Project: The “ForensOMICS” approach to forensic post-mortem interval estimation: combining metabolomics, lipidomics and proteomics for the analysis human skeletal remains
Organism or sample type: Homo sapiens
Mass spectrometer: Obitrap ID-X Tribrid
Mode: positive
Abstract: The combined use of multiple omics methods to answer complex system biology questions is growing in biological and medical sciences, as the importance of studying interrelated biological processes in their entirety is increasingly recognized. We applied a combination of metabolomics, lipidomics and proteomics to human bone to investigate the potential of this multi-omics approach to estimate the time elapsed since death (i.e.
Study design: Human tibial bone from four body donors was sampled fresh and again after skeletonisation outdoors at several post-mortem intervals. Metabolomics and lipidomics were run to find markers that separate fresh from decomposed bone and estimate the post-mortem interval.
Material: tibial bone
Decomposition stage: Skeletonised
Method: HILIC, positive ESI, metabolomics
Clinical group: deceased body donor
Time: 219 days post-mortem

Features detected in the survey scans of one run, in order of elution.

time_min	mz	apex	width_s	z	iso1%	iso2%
6.73	199.107	4.4e4	17	-	-	-
6.73	118.097	3.8e4	3	-	-	-
6.74	245.160	1.8e5	5	-	-	-
6.74	179.117	4.9e4	7	-	-	-
6.74	185.128	4.7e4	5	-	-	-
6.74	761.547	4.2e4	10	-	-	-
6.74	127.097	4.1e4	5	-	-	-
6.76	145.954	3.8e4	7	-	-	-
6.78	549.265	2.9e5	5	1	32	-
6.78	144.101	1.1e5	5	-	-	-
6.78	158.117	8.8e4	7	-	-	-
6.78	892.540	4.8e4	27	-	-	-
6.78	967.661	3.6e4	4	2	59	-
6.79	160.108	1.6e5	6	-	-	-
6.79	712.328	1.6e5	3	1	47	-
6.79	111.066	9.5e4	4	-	-	-
6.79	114.066	7.1e4	6	-	-	-
6.79	201.159	4.4e4	6	-	-	-
6.80	156.113	1.0e5	8	-	-	-
6.80	202.118	6.0e4	5	-	-	-
6.80	563.429	3.7e4	13	-	-	-
6.80	612.759	3.7e4	7	-	-	-
6.81	880.613	5.6e4	19	-	-	-
6.81	157.097	5.0e4	9	-	-	-
6.81	437.235	4.4e4	10	-	-	-
6.81	811.510	3.8e4	4	-	-	-
6.83	515.210	5.8e4	5	-	-	-
6.83	569.067	3.6e4	7	-	-	-
6.84	761.546	4.0e4	13	-	-	-
6.86	718.023	4.9e4	7	-	-	-
6.87	652.409	2.1e5	5	1	37	-
6.87	372.259	1.7e5	8	-	-	-
6.87	433.283	1.4e5	3	-	-	-
6.87	192.138	1.3e5	8	-	-	-
6.87	602.441	1.2e5	6	-	-	-
6.87	284.206	1.1e5	23	-	-	-
6.87	240.180	1.1e5	2	-	-	-
6.87	275.159	1.0e5	4	-	-	-
6.87	416.285	9.9e4	15	-	-	-
6.87	460.311	9.8e4	8	-	-	-
6.87	858.599	9.4e4	2	-	-	-
6.87	549.060	9.3e4	6	-	-	-
6.87	710.446	8.6e4	4	-	-	-
6.87	178.122	7.8e4	5	-	-	-
6.87	609.385	7.6e4	35	-	-	-
6.87	673.494	7.5e4	5	-	-	-
6.87	102.127	7.4e4	51	-	-	-
6.87	708.509	7.3e4	43	-	-	-
6.87	124.086	7.0e4	14	-	-	-
6.87	182.128	6.2e4	5	-	-	-
6.87	585.442	6.1e4	8	-	-	-
6.87	436.399	6.0e4	3	-	-	-
6.87	651.482	5.8e4	6	-	-	-
6.87	762.048	5.7e4	7	-	-	-
6.87	225.123	5.6e4	5	-	-	-
6.87	930.074	5.5e4	4	-	-	-
6.87	612.424	5.4e4	6	-	-	-
6.87	103.086	5.3e4	16	-	-	-
6.87	197.139	5.0e4	4	-	-	-
6.87	783.560	4.6e4	7	-	-	-
6.87	261.130	4.5e4	6	-	-	-
6.87	214.154	4.5e4	3	-	-	-
6.87	422.383	4.5e4	30	-	-	-
6.87	757.034	4.3e4	7	-	-	-
6.87	197.128	4.2e4	5	-	-	-
6.87	298.185	4.1e4	9	-	-	-
6.87	644.907	3.9e4	11	-	-	-
6.87	945.650	3.8e4	8	2	126	-
6.87	789.610	3.7e4	5	-	-	-
6.87	629.971	3.6e4	18	-	-	-
6.88	127.072	1.8e5	5	-	-	-
6.88	477.309	1.4e5	8	-	-	-
6.88	200.102	6.0e4	5	-	-	-
6.88	466.409	5.9e4	21	-	-	-
6.88	143.117	5.8e4	5	-	-	-
6.88	827.586	5.4e4	6	-	-	-
6.88	822.571	5.4e4	17	-	-	-
6.88	370.735	5.2e4	4	-	-	-
6.88	636.445	5.1e4	4	-	-	-
6.88	804.488	5.1e4	43	-	-	-
6.88	696.010	5.1e4	13	-	-	-
6.88	666.129	4.7e4	10	3	109	-
6.88	902.625	4.7e4	5	-	-	-
6.88	741.465	4.6e4	3	-	-	-
6.88	129.102	4.6e4	6	-	-	-
6.88	887.607	4.5e4	19	-	-	-
6.88	518.316	4.4e4	32	-	-	-
6.88	592.388	4.3e4	10	-	-	-
6.88	735.021	4.3e4	8	-	-	-
6.88	608.096	4.3e4	6	-	-	-
6.88	578.367	3.9e4	7	-	-	-
6.90	173.460	1.2e5	3	-	-	-
6.91	154.097	7.9e4	6	-	-	-
6.93	112.086	7.5e4	4	-	-	-
6.93	568.734	5.0e4	14	-	-	-
6.93	125.107	4.0e4	25	-	-	-
6.93	688.933	3.9e4	3	-	-	-
6.93	589.758	3.8e4	5	-	-	-
6.95	189.065	1.0e5	5	-	-	-
6.95	288.166	5.0e4	4	-	-	-
